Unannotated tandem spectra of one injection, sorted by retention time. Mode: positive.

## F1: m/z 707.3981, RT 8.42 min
707.3925: 100
705.4781: 6
651.3332: 5
651.2717: 2
607.3407: 2
606.3437: 2
595.2870: 2
578.2637: 3
551.2912: 2
522.2076: 2
506.2939: 2
505.2804: 3
483.3418: 2
477.2139: 2
433.2215: 2
419.1377: 3
402.2358: 2
397.2926: 3
371.1091: 2
366.1335: 3
365.1352: 3
338.0959: 3
337.1031: 13
313.2017: 2
303.1174: 2
291.2053: 3
289.1852: 2
277.2484: 2
277.1466: 2
235.0976: 2
234.1821: 2
175.1387: 2
157.1119: 2
115.0733: 2
111.0423: 2
101.0974: 3

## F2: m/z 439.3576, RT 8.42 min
437.4260: 25
437.3561: 100
423.3607: 68
422.3683: 38
421.3232: 23
406.2872: 24
405.3348: 32
404.3684: 35
404.2993: 29
403.3487: 25
397.1656: 19
395.3246: 22
383.3003: 21
364.3940: 29
329.2185: 26
312.2704: 27
307.2444: 37
304.2148: 23
302.2762: 38
297.2342: 25
259.1633: 21
245.2337: 32
234.1972: 38
233.1393: 28
203.1850: 23
194.1796: 25
191.1426: 24
188.1642: 37
177.1298: 28
167.0302: 18
124.1145: 30
119.0884: 19
109.0625: 25
96.0893: 17
95.0589: 37
91.0449: 30

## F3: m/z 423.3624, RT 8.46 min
423.3562: 100
421.3430: 17
408.3283: 22
405.3462: 20
367.3045: 13
339.2815: 17
339.2574: 27
330.2804: 13
328.1769: 16
327.2691: 43
325.2542: 14
313.2232: 15
299.2615: 13
285.2618: 16
272.2398: 16
271.2322: 15
241.2108: 14
232.1759: 16
229.1654: 14
222.1971: 18
220.1626: 21
219.1735: 37
217.1983: 19
201.1758: 24
180.9897: 20
177.1255: 12
175.1439: 29
163.1433: 31
163.1170: 15
161.1392: 17
151.1408: 16
135.0760: 14
121.1064: 15
109.1009: 13
107.0836: 13
97.1008: 16

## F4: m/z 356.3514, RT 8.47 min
356.3481: 100
279.2311: 11
189.1261: 6
97.0663: 12

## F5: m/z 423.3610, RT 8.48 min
423.3566: 100
421.3921: 17
421.3414: 40
405.3647: 13
355.2853: 15
353.2984: 15
339.2725: 16
328.2812: 14
327.2640: 41
294.1101: 14
271.2620: 13
255.2191: 13
245.2285: 13
245.1913: 22
237.0470: 13
232.1766: 12
228.1844: 12
220.1718: 16
217.1928: 14
217.1598: 15
206.2139: 17
201.1231: 12
199.1417: 16
191.1727: 22
180.9934: 17
175.1402: 20
164.1928: 13
163.1333: 30
163.1085: 16
149.1386: 17
149.0929: 13
147.1139: 17
138.1123: 12
123.1206: 15
110.0598: 14
93.0691: 13

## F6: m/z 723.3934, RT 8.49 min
723.3981: 100
721.5242: 13
721.4683: 14
721.4006: 14
721.3433: 9
689.5154: 9
679.5051: 8
669.3129: 8
667.2797: 13
658.5137: 7
611.2823: 14
570.2299: 9
556.1784: 8
537.3405: 8
499.1642: 8
447.2244: 7
441.2946: 11
441.2133: 7
427.3038: 10
398.2823: 8
397.2903: 12
367.2523: 10
366.1262: 9
337.1156: 7
328.1011: 8
302.2065: 7
277.2041: 9
255.1527: 14
243.1506: 8
219.1773: 10
217.1444: 7
195.1295: 9
193.1266: 9
183.1314: 8
172.0637: 9
95.0842: 8

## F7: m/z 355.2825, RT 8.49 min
355.2784: 100
353.3330: 10
353.2752: 13
299.2284: 11
293.1881: 10
265.2858: 11
152.1541: 7
111.1164: 9

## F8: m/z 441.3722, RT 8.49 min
439.3406: 100
436.9571: 30
432.4825: 28
426.3789: 34
424.3430: 40
423.3533: 36
405.4221: 34
398.2514: 38
394.3257: 28
385.3209: 30
381.3201: 30
329.2614: 33
317.2368: 31
308.2512: 32
297.2287: 41
271.2111: 41
269.2286: 30
232.2085: 34
231.2103: 88
205.1733: 30
203.1795: 30
201.1474: 34
200.1546: 32
172.1235: 35
163.1550: 29
161.1253: 30
160.1282: 45
155.0878: 37
149.1328: 33
147.1138: 39
135.1198: 32
122.1099: 47
119.0751: 39
111.1094: 34
95.0892: 39
95.0762: 35

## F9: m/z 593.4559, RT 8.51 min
593.4594: 56
591.4495: 30
591.4132: 21
590.4186: 12
578.4843: 12
578.4400: 19
577.4960: 37
577.3513: 13
429.0415: 12
407.3537: 23
406.3124: 18
405.3455: 71
395.3848: 12
392.2599: 11
383.3393: 12
335.2160: 12
310.3110: 25
301.1954: 13
299.2510: 11
297.2447: 100
297.2132: 18
295.2248: 17
279.2359: 31
279.2131: 16
269.2230: 13
263.2287: 11
241.0274: 12
234.2264: 12
230.1801: 12
216.1823: 14
215.1779: 17
197.1274: 13
183.1387: 19
175.1484: 13
171.1164: 24
169.1229: 12

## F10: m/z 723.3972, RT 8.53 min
723.3907: 100
721.4805: 6
720.4639: 6
719.5088: 4
667.3576: 8
667.2887: 5
612.2701: 5
611.2409: 7
604.4559: 6
555.2120: 9
521.2806: 8
521.2035: 5
519.3615: 4
462.2834: 5
421.2142: 4
409.1460: 7
396.3430: 5
345.2334: 5
339.2873: 4
337.1219: 7
335.0573: 6
331.1851: 7
326.2174: 5
318.1791: 5
297.1231: 4
295.2109: 7
278.2206: 7
276.1999: 6
257.1229: 6
245.0658: 5
243.1651: 5
217.1375: 5
183.1940: 5
165.0808: 5
117.0857: 5
115.0632: 6

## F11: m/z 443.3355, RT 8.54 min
443.3361: 100
441.3715: 43
441.3148: 35
427.3182: 18
425.3840: 23
425.3367: 25
407.4232: 24
389.1489: 19
379.3341: 16
309.3159: 16
303.2411: 26
300.2799: 16
299.1200: 20
289.2384: 17
285.2228: 16
279.2996: 19
275.2213: 16
270.2309: 20
267.2111: 22
265.1384: 16
255.1945: 17
233.1475: 24
209.2257: 20
209.1867: 18
209.1542: 16
203.1779: 18
191.1531: 17
179.0906: 17
173.1347: 18
165.0857: 16
161.1148: 16
131.0824: 19
119.0979: 25
110.0690: 25
97.0920: 21
95.0825: 31

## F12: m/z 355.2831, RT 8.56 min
355.2830: 100
353.3345: 7
263.2201: 3
251.1526: 4
241.1882: 11
123.1252: 14
111.1202: 4

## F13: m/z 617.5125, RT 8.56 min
615.4599: 76
615.3954: 34
615.3132: 19
614.4617: 23
614.4059: 15
601.4734: 21
427.3579: 23
427.3284: 18
411.3633: 30
409.3589: 15
393.3383: 22
339.2426: 24
337.2291: 17
335.2058: 15
329.1696: 17
320.2385: 18
320.2056: 19
319.2240: 100
319.1565: 19
279.2314: 33
269.1861: 15
265.2450: 19
262.2180: 16
249.2281: 17
249.1634: 16
235.1300: 22
226.2184: 17
217.1299: 27
212.1314: 15
205.1663: 19
197.0719: 17
177.1103: 17
147.1079: 22
141.1303: 23
135.1203: 17
123.1191: 15

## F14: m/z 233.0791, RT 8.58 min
174.1175: 69
149.1362: 100

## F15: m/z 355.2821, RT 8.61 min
355.2841: 100
258.1985: 16
252.2774: 8
207.1888: 7
111.1248: 4

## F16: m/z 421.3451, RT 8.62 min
421.3454: 100
419.3460: 16
376.3500: 11
337.2477: 8
303.2135: 8
300.2068: 10
293.1909: 14
263.1685: 9
255.1691: 9
243.1878: 8
239.1949: 12
237.0544: 10
229.1060: 9
223.1371: 10
219.1620: 9
218.1650: 20
217.1604: 35
217.1285: 11
217.1058: 9
215.1813: 7
199.1439: 18
191.1757: 24
180.9671: 8
177.1483: 8
177.1255: 9
175.1537: 18
175.1081: 10
174.1381: 8
173.1284: 14
171.1207: 9
151.0941: 9
141.0902: 8
123.1149: 9
121.0979: 9
120.0817: 10
107.0831: 12

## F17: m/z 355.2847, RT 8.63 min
353.2508: 36
325.0157: 79
229.1454: 100
183.1413: 60
175.0805: 65
171.1129: 58

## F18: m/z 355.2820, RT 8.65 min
355.2770: 100
353.2597: 11
353.2210: 10
350.3058: 7
339.2902: 4
335.1983: 15
331.3140: 7
310.9150: 11
285.1769: 7
256.0656: 4
253.2849: 5
135.1248: 16
111.1220: 5

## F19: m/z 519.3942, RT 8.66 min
519.3954: 100
517.4208: 14
517.3841: 11
517.3452: 11
516.4133: 14
504.3768: 13
503.4142: 9
502.3866: 16
498.4173: 10
484.3734: 18
473.3947: 17
464.1655: 5
447.3376: 13
443.3287: 18
434.3470: 15
370.3667: 15
320.1718: 17
317.2247: 12
301.1898: 18
292.2221: 12
251.1452: 18
211.1676: 16
209.1199: 22
197.1294: 11
187.1211: 12
162.0816: 21
110.0617: 25
85.1066: 17

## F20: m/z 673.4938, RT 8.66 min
671.4971: 100
671.4104: 25
671.2477: 7
670.4879: 8
593.4595: 7
580.3575: 7
563.3721: 12
523.4717: 7
512.4794: 9
509.4333: 14
505.3301: 11
482.3466: 8
449.0935: 7
432.0966: 9
424.3662: 8
413.3617: 10
393.3340: 10
391.3198: 9
389.2356: 15
375.2578: 21
363.0277: 7
355.2491: 13
349.2318: 8
339.2495: 9
335.2214: 8
319.2248: 11
309.2424: 8
277.2270: 9
241.0717: 10
233.1839: 8
207.1579: 8
185.1325: 11
184.0688: 23
173.1199: 9
115.0792: 9
109.1004: 9

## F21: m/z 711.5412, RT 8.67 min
709.5187: 100
709.4149: 23
709.1829: 16
708.5909: 21
708.4609: 20
708.1771: 39
708.0950: 15
694.5303: 14
663.4380: 16
650.4075: 17
627.4144: 18
618.4525: 16
597.3818: 19
486.3190: 17
453.1798: 23
427.9274: 19
415.2441: 14
414.2910: 43
413.2814: 91
413.2241: 23
400.2823: 14
399.1953: 21
390.3448: 14
366.1443: 19
277.2048: 14
275.1074: 18
259.1515: 20
231.1789: 16
230.1600: 17
227.1874: 19
210.1462: 14
176.1096: 17
173.1279: 16
145.1031: 13
104.0748: 14
99.0445: 16

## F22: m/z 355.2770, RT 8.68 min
355.2751: 100
353.2785: 11
277.2224: 15
243.2095: 11
123.1219: 13

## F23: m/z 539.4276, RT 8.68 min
539.4250: 100
537.5721: 7
537.5153: 12
537.4265: 11
537.3821: 13
537.3359: 6
536.4377: 6
532.2535: 4
523.4084: 8
494.4697: 7
477.3677: 4
464.4190: 10
461.3395: 3
457.4805: 7
438.3694: 7
373.3348: 7
373.0960: 3
310.2121: 7
285.2328: 8
283.2682: 8
282.2631: 18
281.2350: 6
268.9733: 8
264.2369: 4
263.2372: 14
257.1496: 6
254.1654: 9
252.2657: 9
252.1875: 5
235.2128: 6
225.2048: 8
223.1733: 8
221.1833: 9
219.1755: 8
177.1215: 8
175.1375: 8

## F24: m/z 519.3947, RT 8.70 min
517.3978: 24
517.3591: 8
517.2593: 12
516.4647: 10
512.2358: 6
506.3372: 15
504.2631: 11
466.2333: 12
465.7056: 7
461.3550: 9
461.3271: 10
421.3408: 13
420.3622: 8
358.2819: 14
321.2460: 23
320.2048: 26
320.0959: 18
319.2179: 100
319.1891: 29
319.1604: 16
319.1008: 12
318.1932: 10
306.8033: 6
300.0448: 17
293.2089: 16
241.1395: 8
235.1396: 13
212.1279: 11
207.1365: 9
197.1642: 16
187.1046: 14
183.0498: 31

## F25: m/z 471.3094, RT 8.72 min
471.3070: 100
469.3590: 14
468.3614: 4
453.4478: 3
452.4314: 2
435.3070: 4
431.3671: 2
430.0930: 3
428.3862: 2
428.3408: 8
427.3318: 3
411.3554: 4
409.3719: 5
383.3709: 4
299.2283: 4
272.2304: 6
251.2531: 7
237.2576: 2
202.9846: 7
181.1892: 3
167.0204: 7
149.0586: 3
139.0725: 5
97.0992: 7

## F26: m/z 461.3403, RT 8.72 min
459.3842: 16
458.4241: 19
458.1327: 15
446.4467: 23
445.4059: 13
444.3347: 18
443.3098: 26
441.2893: 23
419.3060: 23
417.3286: 23
401.3100: 21
373.3527: 10
359.2128: 13
331.1907: 16
304.0100: 9
303.3440: 10
303.2328: 100
303.2104: 32
302.0123: 15
301.1616: 10
300.2793: 21
277.2906: 18
273.2627: 32
261.0956: 26
247.2087: 25
233.0571: 12
193.1528: 22
185.9338: 6
179.0419: 21
151.0613: 25

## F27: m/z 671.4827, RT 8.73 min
671.4780: 100
669.5265: 19
669.4713: 17
668.5719: 9
668.5195: 11
653.4020: 8
536.4783: 7
483.3701: 8
482.3588: 7
424.3531: 12
397.3845: 11
391.2361: 18
381.3037: 8
375.2488: 9
371.2876: 7
370.2677: 19
366.3224: 8
356.2059: 9
353.2512: 11
320.2202: 7
319.2126: 10
310.2468: 7
295.2265: 9
269.1681: 8
247.2482: 8
245.1350: 10
238.1782: 8
234.2292: 8
233.0767: 10
228.0813: 8
224.1648: 8
214.2088: 9
209.1250: 9
188.1370: 8
129.0870: 12
109.0962: 9

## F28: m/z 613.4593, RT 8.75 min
613.4539: 13
611.4892: 4
611.4637: 5
610.5029: 4
610.4295: 3
610.1061: 3
593.4605: 3
592.4933: 3
426.3809: 8
425.3766: 16
424.3625: 26
423.3601: 100
407.3569: 5
367.3395: 3
339.2598: 2
319.1955: 2
301.2527: 2
296.1994: 2
287.2370: 3
285.2141: 3
250.2286: 2
244.2155: 3
229.1910: 3
217.2027: 6
217.1552: 3
206.2012: 7
205.1942: 19
205.1658: 5
189.1597: 3
189.1115: 14
182.0942: 2
177.1649: 3
175.1411: 2
123.1275: 3
109.1023: 2
105.0718: 3

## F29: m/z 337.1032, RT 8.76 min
337.1025: 100
335.1709: 2
335.1436: 1
334.6924: 1
321.3316: 1
321.2696: 1
303.3055: 1
251.1661: 1
237.2280: 1
235.2551: 1
170.1758: 1
131.1570: 1
128.1032: 1
125.0520: 1
114.0918: 2

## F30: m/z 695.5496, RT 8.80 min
695.5447: 100
693.5317: 37
693.3953: 5
692.4800: 5
692.4114: 6
679.4791: 4
677.5099: 5
630.4731: 4
619.4905: 4
564.3674: 3
531.4264: 3
489.3352: 3
441.3183: 6
423.2430: 3
409.2293: 4
400.3246: 4
399.2789: 6
398.2821: 6
397.2856: 19
331.2117: 3
311.2502: 4
295.1953: 4
279.2440: 4
265.2133: 3
253.1941: 4
249.1060: 4
241.1608: 3
241.1186: 4
237.1161: 4
233.1820: 4
232.0854: 4
185.1497: 4
183.1164: 5
165.0852: 3
153.0874: 4
149.0933: 4

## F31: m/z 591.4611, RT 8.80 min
591.4589: 100
589.4589: 26
589.3989: 31
588.4326: 15
588.3193: 12
576.4946: 19
573.3981: 18
566.5214: 12
555.2678: 11
548.3239: 11
501.3430: 13
475.3917: 11
449.3652: 16
431.3769: 15
406.3748: 13
389.3676: 15
388.2429: 14
335.2306: 20
333.1694: 21
306.0711: 16
299.2659: 15
297.2525: 16
293.1619: 16
287.2768: 13
279.2288: 24
277.1563: 11
277.1110: 12
267.1663: 18
255.2252: 14
253.2015: 11
235.1717: 13
229.0631: 22
203.1669: 17
200.1788: 16
188.1151: 17
171.1337: 42

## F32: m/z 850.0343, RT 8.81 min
850.0276: 56
847.6135: 25
847.5305: 32
846.5918: 19
808.9946: 47
808.0095: 100
751.3995: 17
681.2869: 13
675.9323: 22
583.9774: 21
577.4080: 16
562.3928: 17
549.3174: 17
543.9123: 16
534.3681: 14
522.4340: 14
506.4149: 13
472.9441: 15
407.2850: 17
378.2691: 21
359.9207: 14
335.3033: 14
330.2312: 14
325.2395: 17
325.1612: 15
320.9257: 14
319.9305: 19
319.8898: 13
314.1723: 13
283.2635: 23
278.9743: 13
247.2019: 14
236.2010: 13
199.1395: 15
175.1340: 15
149.1339: 15

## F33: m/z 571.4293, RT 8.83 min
569.4745: 3
569.4151: 10
569.2891: 3
568.4910: 4
568.4478: 3
568.4055: 3
553.4525: 2
423.3519: 3
411.2692: 2
397.3232: 5
394.2771: 2
393.3496: 2
385.3168: 8
384.3363: 22
384.2953: 6
383.3326: 100
365.1190: 2
340.2916: 3
327.2914: 3
318.1498: 2
317.1823: 5
297.2299: 2
285.2447: 2
280.2287: 3
274.2444: 3
253.1398: 3
251.1781: 3
246.1882: 4
245.2338: 3
202.0932: 3
192.1440: 3
168.1395: 3
157.1040: 3
148.0871: 3
95.0483: 2
81.0621: 2

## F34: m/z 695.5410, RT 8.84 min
695.5387: 100
693.4827: 24
692.4995: 12
677.5469: 6
676.5850: 3
561.4205: 4
554.2695: 4
553.2827: 4
526.4387: 4
502.3174: 4
465.3612: 3
443.3105: 4
440.2258: 6
428.2997: 5
415.3319: 4
407.3052: 4
401.1419: 3
399.3011: 4
399.2658: 4
397.3135: 5
397.2566: 4
384.3504: 4
371.2344: 3
370.2551: 5
355.2458: 3
337.2513: 4
322.2377: 7
280.1610: 6
271.2630: 6
268.1497: 5
262.2148: 4
261.1078: 6
244.1224: 3
239.1145: 5
217.1676: 4
175.1196: 4

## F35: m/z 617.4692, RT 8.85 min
617.4784: 100
615.8853: 24
615.5379: 17
615.4821: 29
615.4202: 39
601.4464: 14
599.4968: 17
599.1695: 14
517.3495: 18
497.3224: 22
460.3981: 17
426.3890: 42
425.3478: 20
349.2649: 19
342.3260: 32
335.2385: 26
333.1390: 28
321.2387: 14
320.2032: 23
319.3007: 21
319.2639: 22
317.1740: 15
313.2426: 15
299.2277: 15
290.2175: 17
271.2068: 32
262.1189: 24
253.2227: 18
239.2265: 23
211.1503: 16
181.1137: 17
176.1160: 28
175.0924: 15
125.0947: 19
105.0655: 20
105.0323: 32

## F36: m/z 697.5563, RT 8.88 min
697.5551: 84
695.5397: 100
695.4359: 6
695.3878: 7
694.5463: 4
694.4943: 6
563.9674: 3
547.3180: 3
492.4658: 3
489.3330: 3
485.2527: 3
400.2407: 3
399.3066: 8
398.3524: 3
383.3297: 4
368.2258: 3
360.2227: 3
326.2806: 3
314.2121: 3
310.2179: 3
294.2350: 3
282.2159: 3
273.1689: 3
272.2593: 3
261.1069: 3
255.1457: 3
233.1299: 3
221.1905: 4
213.1121: 3
207.1388: 3
185.1553: 3
184.0642: 4
175.1223: 4
169.1308: 3
163.1437: 3
159.1261: 3

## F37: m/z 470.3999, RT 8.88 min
468.3868: 29
451.3013: 18
447.3835: 17
434.3089: 22
430.3807: 97
429.3636: 100
411.3436: 28
394.3409: 20
393.3505: 18
383.3537: 17
361.2932: 32
357.3291: 13
354.3107: 25
351.2986: 13
289.1715: 13
284.2440: 15
269.2309: 21
265.2173: 20
254.1136: 16
249.0523: 17
244.1658: 13
235.2411: 19
218.1625: 16
217.1608: 14
213.1734: 19
213.1542: 13
199.1449: 23
187.1060: 19
185.1128: 13
179.1644: 17
179.1056: 24
173.1204: 24
153.1376: 18
136.1234: 27
123.1210: 20
97.1065: 26

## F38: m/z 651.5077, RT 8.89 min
651.5127: 100
649.4937: 36
649.3945: 6
648.5072: 13
631.4656: 7
615.4575: 6
493.3689: 5
491.3676: 5
465.3331: 6
407.3665: 11
394.2238: 5
369.2390: 6
358.2526: 6
356.2883: 5
355.2832: 5
340.2055: 5
339.2907: 9
338.1020: 14
337.1077: 49
326.2544: 5
323.2660: 5
319.2315: 5
295.2164: 6
277.1986: 6
255.2023: 5
253.2238: 5
245.1131: 6
239.1599: 6
239.0975: 5
227.1252: 5
211.0955: 10
185.1559: 5
173.1296: 5
162.8966: 5
135.0900: 6
109.1054: 6

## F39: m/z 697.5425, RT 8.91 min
695.5420: 100
694.5253: 4
694.4727: 6
694.4213: 4
681.5825: 5
679.5466: 4
678.6093: 8
677.5606: 6
671.1163: 5
660.4697: 4
621.4254: 4
563.3834: 6
554.3834: 4
540.4009: 4
453.2913: 5
398.3272: 4
367.2647: 5
353.0642: 4
326.2917: 4
323.2581: 4
313.1521: 4
300.1689: 4
296.1501: 4
291.1989: 4
288.1647: 4
265.1164: 4
261.1480: 4
253.1879: 4
233.1752: 6
199.1632: 4
197.1569: 4
180.1786: 6
177.1668: 5
157.0941: 5
123.1176: 7
117.0813: 4

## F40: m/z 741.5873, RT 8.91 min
741.5818: 100
739.5765: 50
738.5896: 8
738.5360: 4
737.5570: 6
680.4833: 3
597.4274: 5
585.3784: 3
578.3128: 3
571.5615: 3
541.4075: 4
426.3395: 4
411.3366: 3
399.3090: 3
397.3331: 3
345.1844: 4
344.1722: 3
292.2215: 3
291.2119: 3
281.2505: 3
281.0645: 4
261.1227: 3
254.1095: 3
251.1666: 3
249.2210: 3
242.2217: 4
235.0692: 3
233.1757: 10
233.1537: 5
213.1589: 3
176.1297: 4
175.1384: 3
163.0769: 3
157.1217: 5
97.1061: 3
83.0668: 3

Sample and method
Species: Homo sapiens
Acquired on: maXis
Material: skin swab
Method: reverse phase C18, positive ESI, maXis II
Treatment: decomposition of donor body outdoors
Clinical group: deceased
Extract: 80% methanol
Data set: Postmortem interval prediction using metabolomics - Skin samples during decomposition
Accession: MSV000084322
